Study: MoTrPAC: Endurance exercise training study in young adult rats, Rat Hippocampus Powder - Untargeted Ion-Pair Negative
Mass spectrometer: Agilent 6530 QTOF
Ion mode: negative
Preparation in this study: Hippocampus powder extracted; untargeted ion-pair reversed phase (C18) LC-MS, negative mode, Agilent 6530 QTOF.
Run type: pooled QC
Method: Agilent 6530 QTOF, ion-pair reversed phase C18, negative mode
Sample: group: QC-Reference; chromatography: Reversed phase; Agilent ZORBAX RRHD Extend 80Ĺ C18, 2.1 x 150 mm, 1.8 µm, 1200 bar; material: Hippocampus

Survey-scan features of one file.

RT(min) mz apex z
15.97 1136.497 8.3e2 -
15.98 828.611 3.4e3 1
15.98 1088.651 3.1e3 1
15.98 831.361 2.7e3 1
15.98 1173.628 1.8e3 1
15.98 834.530 1.5e3 1
15.98 543.306 1.3e3 -
15.98 1001.315 1.1e3 -
15.98 729.293 1.0e3 -
15.98 726.318 9.5e2 -
15.98 608.306 9.3e2 -
16.00 523.328 2.8e3 1
16.00 834.336 2.7e3 1
16.00 919.315 2.4e3 1
16.00 1187.744 2.3e3 1
16.00 916.340 1.9e3 1
16.00 828.386 1.9e3 1
16.00 1046.690 1.4e3 -
16.00 913.365 1.4e3 -
16.00 848.547 1.2e3 -
16.00 1004.292 1.2e3 -
16.00 568.315 1.1e3 -
16.02 558.331 2.4e3 1
16.02 355.264 2.1e3 -
16.02 437.266 1.1e3 -
16.02 650.367 9.9e2 -
16.02 878.625 9.6e2 -
16.03 584.471 1.8e3 -
16.03 758.532 1.5e3 -
16.03 1007.265 1.5e3 -
16.03 910.388 9.9e2 -
16.03 280.159 8.9e2 -
16.03 610.404 8.5e2 -
16.03 620.326 8.3e2 -
16.05 611.524 2.8e3 -
16.05 922.287 2.2e3 -
16.05 1027.577 1.7e3 1
16.05 426.191 1.5e3 -
16.05 1115.532 1.3e3 1
16.05 293.248 1.2e3 -
16.05 637.469 1.1e3 -
16.05 508.194 1.0e3 -
16.05 431.352 9.8e2 -
16.07 948.551 2.9e3 1
16.07 595.539 1.6e3 -
16.07 1033.531 1.6e3 1
16.07 842.290 1.6e3 -
16.07 927.267 1.5e3 -
16.07 1141.797 1.4e3 -
16.07 1112.554 1.1e3 -
16.07 323.220 1.1e3 -
16.07 687.588 1.1e3 -
16.07 864.441 1.0e3 -
16.07 1024.602 8.7e2 -
16.08 612.339 2.7e3 1
16.08 1030.555 2.5e3 1
16.08 703.409 2.2e3 -
16.08 414.358 2.0e3 -
16.08 923.865 1.8e3 1
16.08 665.248 1.7e3 1
16.08 975.682 1.6e3 1
16.08 509.393 1.5e3 -
16.08 674.170 1.4e3 -
16.08 978.657 1.3e3 -
16.08 896.652 1.3e3 1
16.08 1001.841 1.3e3 1
16.08 545.489 1.3e3 -
16.08 687.543 1.2e3 -
16.08 594.390 1.1e3 -
16.08 398.175 1.0e3 -
16.08 630.388 9.8e2 -
16.08 747.250 9.5e2 -
16.08 634.319 9.4e2 -
16.08 867.418 9.3e2 -
16.08 870.390 9.1e2 -
16.10 668.223 2.5e3 -
16.10 785.412 2.4e3 -
16.10 592.169 2.2e3 -
16.10 782.438 2.1e3 1
16.10 779.461 1.8e3 -
16.10 677.146 1.2e3 -
16.10 506.421 1.2e3 -
16.10 627.411 1.0e3 -
16.10 115.921 9.4e2 -
16.10 750.562 9.1e2 -
16.12 611.372 3.0e3 -
16.12 671.197 2.2e3 -
16.12 510.166 2.2e3 -
16.12 1181.197 2.0e3 -
16.12 595.144 9.3e2 -
16.13 608.394 2.3e3 1
16.15 726.452 2.4e3 -
16.15 609.486 2.2e3 -
16.15 611.366 1.6e3 -
16.15 1056.570 9.4e2 -
16.16 971.594 2.0e3 1
16.16 950.883 1.8e3 -
16.16 968.618 1.4e3 -
16.16 732.454 1.3e3 -
16.16 945.709 1.2e3 -
16.16 830.628 1.0e3 -
16.16 803.486 9.1e2 -
16.18 854.628 3.0e3 1
16.18 498.245 2.4e3 -
16.18 922.423 1.8e3 -
16.18 1108.848 1.8e3 1
16.18 495.301 1.7e3 -
16.18 703.163 1.7e3 -
16.18 440.372 1.4e3 -
16.18 782.190 1.2e3 -
16.18 974.568 1.2e3 1
16.18 280.159 1.2e3 -
16.18 610.265 1.1e3 -
16.18 568.530 1.0e3 -
16.18 513.174 9.8e2 -
16.18 1193.825 9.2e2 1
16.18 870.142 9.1e2 -
16.20 452.208 3.2e3 -
16.20 831.495 3.1e3 1
16.20 613.527 2.5e3 1
16.20 1021.742 2.1e3 1
16.20 754.673 1.6e3 1
16.20 424.190 1.3e3 -
16.20 916.473 1.3e3 -
16.20 532.437 1.2e3 -
16.20 1004.427 1.1e3 -
16.20 713.557 1.1e3 -
16.20 495.268 1.0e3 -
16.20 400.147 8.8e2 -
16.21 837.445 3.1e3 1
16.21 974.704 2.9e3 1
16.21 1056.705 2.6e3 1
16.21 697.213 2.5e3 1
16.21 700.188 2.1e3 -
16.21 949.881 2.1e3 -
16.21 621.160 1.6e3 -
16.21 799.507 1.6e3 1
16.21 919.449 1.6e3 1
16.21 535.412 1.5e3 -
16.21 706.137 1.4e3 -
16.21 646.430 1.3e3 -
16.21 840.420 1.3e3 1
16.21 571.506 1.3e3 -
16.21 785.166 1.2e3 -
16.21 682.426 1.2e3 -
16.21 736.225 1.1e3 -
16.21 1138.707 9.4e2 1
16.23 694.239 2.4e3 1
16.23 349.237 1.8e3 -
16.23 1193.961 1.6e3 1
16.23 431.239 1.3e3 -
16.23 623.363 1.3e3 -
16.23 761.418 1.2e3 -
16.25 755.441 3.4e3 1
16.25 691.264 2.1e3 -
16.25 494.327 1.6e3 -
16.25 484.277 1.2e3 -
16.25 779.218 1.2e3 1
16.25 1027.859 1.2e3 1
16.25 621.558 1.0e3 -
16.25 1059.679 1.0e3 1
16.25 925.396 9.6e2 -
16.26 536.181 3.0e3 1
16.26 768.553 1.6e3 1
16.26 819.626 1.5e3 -
16.26 818.629 1.3e3 1
16.26 788.140 1.0e3 -
16.26 850.552 9.4e2 -
16.28 339.202 2.4e3 -
16.28 597.397 1.9e3 -
16.28 969.717 8.5e2 -
16.30 974.180 2.8e3 1
16.30 1144.132 1.7e3 -
16.30 491.326 1.3e3 -
16.30 418.298 8.3e2 -
16.31 889.201 2.7e3 1
16.31 573.487 2.6e3 1
16.31 1059.156 1.8e3 -
16.31 628.320 1.6e3 -
16.31 631.296 1.5e3 1
16.31 684.346 1.3e3 -
16.31 551.502 1.2e3 -
16.31 655.488 1.1e3 -
16.31 568.878 1.0e3 -
16.31 734.557 1.0e3 -
16.31 63.993 9.2e2 -
16.31 489.359 9.1e2 -
16.33 112.986 2.1e3 -
16.33 305.023 1.5e3 -
16.33 910.995 8.8e2 -
16.35 518.232 1.4e3 -
16.35 566.382 1.2e3 -
16.36 492.320 2.2e3 -
16.36 689.893 1.0e3 -
16.36 1083.722 9.5e2 -
16.38 396.146 1.8e3 -
16.38 569.359 1.6e3 1
16.38 391.289 1.6e3 -
16.38 225.995 1.3e3 -
16.38 576.377 1.2e3 -
16.38 496.314 1.1e3 -
16.38 566.102 8.9e2 -
16.38 490.339 8.9e2 -
16.40 444.315 1.2e3 -
16.40 830.628 1.2e3 -
16.41 554.299 1.1e3 -
16.41 975.896 1.1e3 -
16.41 1039.232 1.0e3 -
16.41 507.245 9.9e2 -
16.41 750.072 8.5e2 -
16.41 429.016 8.5e2 -
16.43 637.519 3.4e3 1
16.43 443.248 2.2e3 -
16.43 467.289 2.2e3 -
16.43 553.274 1.9e3 -
16.43 386.327 1.5e3 -
16.43 506.242 1.3e3 -
16.43 913.587 1.3e3 1
16.43 125.982 9.8e2 -
16.45 477.219 2.5e3 -
16.45 556.248 1.8e3 -
16.45 615.536 1.2e3 -
16.45 468.285 1.2e3 1
16.45 638.253 1.2e3 -
16.45 854.301 1.1e3 -
16.45 736.057 9.8e2 -
16.45 722.492 9.5e2 -
16.45 1080.949 9.5e2 -
16.46 559.222 1.2e3 -
16.46 769.321 9.5e2 -
16.46 939.279 8.8e2 -
16.46 433.334 8.6e2 -
16.48 599.502 1.4e3 -
16.48 328.198 1.1e3 -
16.48 990.989 8.9e2 -
16.50 357.281 1.4e3 -
16.50 1124.208 1.1e3 -
16.50 861.509 8.3e2 -
16.51 515.258 1.3e3 -
16.51 848.560 1.1e3 -
16.51 931.521 1.1e3 -
16.51 998.745 1.0e3 -
16.51 812.590 1.0e3 -
16.51 883.615 1.0e3 -
16.53 436.230 2.4e3 -
16.53 433.256 1.8e3 -
16.53 417.324 1.4e3 -
16.53 519.940 1.1e3 -
16.53 518.233 1.1e3 -
16.53 969.722 9.7e2 -
16.53 599.539 9.2e2 -
16.55 937.581 1.9e3 1
16.56 951.576 8.9e2 -
16.56 826.016 8.3e2 -
16.58 748.487 1.2e3 -
16.58 685.490 9.7e2 -
16.58 844.977 9.4e2 -
16.58 906.010 9.0e2 -
16.58 478.332 8.9e2 -
16.58 900.590 8.7e2 -
16.60 868.064 1.9e3 -
16.60 851.542 1.7e3 -
16.60 638.984 1.7e3 -
16.60 765.951 1.1e3 -
16.60 749.496 1.0e3 -
16.60 572.374 9.8e2 -
16.60 1167.699 8.6e2 1
16.63 316.921 2.6e3 -
16.63 459.327 2.1e3 -
16.63 377.268 1.9e3 -
16.63 568.398 1.6e3 -
16.63 225.995 1.4e3 -
16.63 572.312 1.3e3 -
16.63 843.576 1.1e3 -
16.63 995.971 1.0e3 -
16.63 473.009 9.6e2 -
16.63 716.462 8.6e2 -
16.63 835.050 8.5e2 -
16.65 571.374 2.6e3 -
16.65 380.243 2.1e3 -
16.65 562.929 1.1e3 -
16.65 954.254 9.2e2 -
16.65 686.923 8.7e2 -
16.66 390.001 2.7e3 -
16.66 516.967 1.8e3 -
16.66 462.245 8.7e2 -
16.68 934.509 2.3e3 -
16.68 720.988 1.0e3 -
16.68 726.937 9.8e2 -
16.68 651.079 9.3e2 -
16.68 570.329 9.2e2 -
16.68 821.034 9.0e2 -
16.70 598.969 2.3e3 -
16.70 1038.019 1.9e3 -
16.70 1102.457 1.4e3 -
16.70 1020.492 9.9e2 1
16.70 826.304 9.2e2 -
16.71 601.943 2.0e3 -
16.71 885.608 1.6e3 -
16.71 470.034 1.0e3 -
16.71 568.879 1.0e3 -
16.71 878.557 9.4e2 -
16.71 992.461 8.7e2 -
16.73 307.997 1.2e3 -
16.73 870.570 1.2e3 -
16.73 463.328 9.3e2 -
16.75 847.568 2.7e3 1
16.75 868.566 2.1e3 -
16.75 875.552 1.5e3 1
16.75 935.519 1.1e3 -
16.75 519.943 1.0e3 -
16.75 689.897 9.5e2 -
16.76 544.281 2.4e3 -
16.76 132.925 9.6e2 -
16.76 573.342 9.2e2 -
16.78 1061.223 3.3e3 1
16.78 718.343 1.9e3 1
16.78 862.604 1.3e3 -
16.78 415.322 1.3e3 -
16.78 484.278 1.3e3 -
16.78 655.346 1.2e3 -
16.78 1103.725 1.0e3 -
16.80 1146.202 2.7e3 -
16.80 715.364 1.2e3 -
16.80 644.934 1.2e3 -
16.80 1125.704 8.5e2 -
16.81 333.281 1.1e3 -
16.83 545.283 1.3e3 -
16.83 590.392 1.2e3 -
16.83 558.298 9.3e2 -
16.83 647.907 8.5e2 -
16.83 923.865 8.4e2 -
16.85 704.583 9.0e2 -
16.85 873.580 9.0e2 -
16.86 662.352 3.3e3 1
16.86 747.330 1.9e3 1
16.86 1033.531 1.3e3 1
16.86 1118.507 1.1e3 -
16.86 723.961 9.3e2 -
16.86 485.279 8.5e2 -
16.88 948.555 2.8e3 1
16.88 766.562 2.0e3 -
16.88 659.377 1.5e3 1
16.90 844.599 2.1e3 -
16.90 741.651 1.5e3 -
16.90 559.956 1.4e3 -
16.90 832.307 1.3e3 -
16.90 468.282 9.9e2 -
16.90 495.138 8.6e2 -
16.90 752.284 8.5e2 -
16.91 613.383 2.8e3 -
16.91 819.632 1.1e3 -
16.91 1119.512 9.6e2 -
16.91 731.552 9.2e2 -
16.91 917.284 8.9e2 -
16.95 610.409 2.6e3 1
16.95 738.529 2.2e3 -
16.95 904.527 1.1e3 1
16.95 795.547 1.1e3 -
16.95 725.621 1.1e3 -
16.95 898.629 9.2e2 -
16.96 867.578 1.3e3 -
16.96 1082.716 9.4e2 -
16.98 846.562 2.1e3 -
16.98 734.619 1.3e3 -
17.00 834.651 1.2e3 -
17.00 946.566 9.5e2 -
17.01 359.295 2.1e3 -
17.01 1084.851 1.4e3 1
17.01 1012.859 1.4e3 -
17.01 1065.824 1.1e3 -
17.01 874.587 9.9e2 -
17.03 538.197 2.8e3 -
17.03 699.228 2.0e3 -
17.03 623.175 1.5e3 -
17.03 980.751 1.4e3 -
17.03 623.572 1.2e3 -
17.03 307.996 9.7e2 -
17.03 1062.750 8.9e2 -
17.05 753.524 3.4e3 1
17.05 611.277 3.1e3 1
17.05 957.799 3.0e3 1
17.05 620.200 2.7e3 1
17.05 977.773 2.3e3 1
17.05 841.477 1.9e3 -
17.05 838.499 1.6e3 1
17.05 693.280 1.4e3 -
17.05 537.426 1.3e3 -
17.05 496.309 1.2e3 -
17.05 957.634 1.1e3 -
17.05 790.156 1.0e3 -
17.05 931.533 1.0e3 -
17.05 1040.819 9.1e2 -
17.05 897.630 9.0e2 -
17.05 738.244 8.7e2 -
17.05 715.575 8.3e2 -
17.06 759.473 1.9e3 -
17.06 696.255 1.8e3 -
17.06 702.202 1.7e3 -
17.06 911.591 1.5e3 -
